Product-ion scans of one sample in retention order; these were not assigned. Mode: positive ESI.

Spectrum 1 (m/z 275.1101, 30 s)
60.0885 <59>
63.9400 <69>
78.8752 <65>
84.0811 <80>
84.9524 <65>
86.0963 <151>
88.8944 <62>
118.9430 <67>
138.0552 <222>
167.8698 <77>
173.1284 <169>
200.0674 <71>
238.9610 <75>
253.8806 <91>
275.1101 <999>

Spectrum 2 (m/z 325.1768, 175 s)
91.8887 <21>
123.0802 <22>
126.0916 <40>
136.0758 <88>
159.1496 <21>
164.0705 <999>
165.0739 <110>
181.0237 <64>
182.0814 <703>
183.0849 <77>
237.1101 <21>

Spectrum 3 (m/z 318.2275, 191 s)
124.0759 <54>
132.0808 <22>
134.0605 <21>
136.0759 <20>
148.0758 <980>
149.0786 <51>
149.0844 <24>
166.0863 <999>
167.0896 <56>
176.0706 <38>
194.0815 <519>
195.0850 <35>
231.1487 <44>
259.1439 <33>
273.1596 <269>
274.1630 <22>
291.1698 <34>
301.1545 <182>
302.1576 <20>

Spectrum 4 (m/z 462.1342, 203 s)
98.0964 <118>
285.0917 <37>
301.0866 <999>
302.0900 <164>
303.0836 <404>
462.1343 <80>

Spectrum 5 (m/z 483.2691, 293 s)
54.9309 <24>
76.1003 <29>
90.9766 <974>
91.8872 <44>
91.8897 <43>
109.1011 <30>
225.0712 <30>
299.2583 <65>
321.8479 <29>
437.2635 <999>
438.2671 <271>
439.2683 <39>

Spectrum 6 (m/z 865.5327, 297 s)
80.9479 <999>
82.9449 <131>
437.2641 <75>
438.2687 <29>
473.2400 <221>
474.2438 <53>
475.2380 <35>

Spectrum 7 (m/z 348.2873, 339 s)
67.0546 <61>
69.0701 <69>
71.9373 <42>
79.9204 <42>
80.9482 <43>
82.9450 <92>
89.0597 <115>
90.9767 <115>
91.8879 <91>
95.0854 <59>
120.1426 <49>
137.8211 <45>
192.0681 <51>
230.7344 <49>
299.7932 <55>
348.2871 <999>

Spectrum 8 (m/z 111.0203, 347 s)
56.9652 <42>
70.0654 <30>
72.9374 <37>
77.9989 <111>
78.9991 <23>
87.0040 <999>
88.0042 <955>
89.0020 <382>
96.0093 <98>
97.0095 <468>
98.0073 <138>
98.9613 <26>

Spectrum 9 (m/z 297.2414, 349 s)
55.0546 <101>
57.0703 <201>
67.0545 <211>
69.0702 <272>
71.0858 <134>
81.0699 <556>
83.0856 <262>
85.0647 <74>
85.1014 <129>
90.9766 <76>
93.0699 <159>
95.0854 <606>
97.0647 <70>
97.1011 <141>
107.0855 <140>
109.1012 <388>
111.1166 <91>
121.1012 <185>
123.1169 <184>
127.0757 <70>
127.1119 <76>
133.1014 <84>
135.1171 <154>
137.1326 <95>
139.1121 <98>
147.1170 <78>
149.1323 <94>
169.1224 <240>
184.8888 <121>
232.9246 <66>
243.2103 <94>
245.2256 <86>
261.2213 <79>
263.2358 <130>
279.2314 <352>
297.2398 <999>

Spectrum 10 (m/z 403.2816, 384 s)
67.0545 <85>
69.0702 <125>
81.0700 <79>
91.8869 <57>
91.8894 <125>
95.0855 <190>
99.0440 <71>
105.0699 <109>
108.0343 <54>
109.1012 <197>
123.0804 <53>
123.1170 <72>
129.0184 <92>
137.1334 <66>
176.1461 <59>
184.8893 <59>
277.1499 <53>
403.2817 <999>

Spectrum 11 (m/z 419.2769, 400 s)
53.9153 <53>
55.0547 <57>
56.0500 <67>
57.0703 <116>
69.0702 <79>
69.9465 <68>
71.0858 <139>
80.9478 <94>
81.0701 <73>
85.1013 <107>
86.0964 <92>
90.9767 <143>
97.0648 <120>
97.1194 <67>
99.0439 <114>
123.0805 <141>
137.9813 <80>
149.0237 <100>
184.8888 <101>
216.9227 <105>
226.9520 <85>
270.1143 <75>
379.2831 <97>
419.2771 <999>

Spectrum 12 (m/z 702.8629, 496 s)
90.9766 <379>
91.8877 <28>
158.9641 <460>
226.9514 <999>
227.9548 <29>
228.9552 <20>
294.9384 <38>
362.9264 <166>
430.9131 <24>

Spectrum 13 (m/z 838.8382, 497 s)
90.9765 <331>
104.0135 <39>
158.9641 <489>
226.9514 <999>
255.2048 <47>
324.9904 <46>
325.7950 <44>
336.0887 <43>
362.9263 <148>
391.4655 <43>
396.8244 <48>
430.9144 <53>
452.3281 <53>
834.1552 <56>

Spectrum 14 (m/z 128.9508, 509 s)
77.9989 <143>
86.0064 <69>
87.0040 <999>
88.9526 <42>
96.0093 <81>
111.9684 <43>
112.9668 <21>
113.9638 <565>

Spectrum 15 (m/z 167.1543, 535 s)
84.9597 <999>
102.9703 <174>
120.9810 <43>
125.9864 <42>
128.0195 <33>
143.9969 <56>
146.0299 <37>
167.1542 <185>

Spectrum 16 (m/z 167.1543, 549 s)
84.9597 <999>
102.9702 <156>
116.9662 <23>
120.9810 <41>
125.9865 <50>
128.0192 <32>
143.9969 <55>
146.0300 <32>
167.1543 <191>

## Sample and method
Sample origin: Homo sapiens
Acquired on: Q Exactive
Material: stool
Method: positive mode, Q Exactive
Clinical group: schizophrenia
Data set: Schizophrenia and aging study
MassIVE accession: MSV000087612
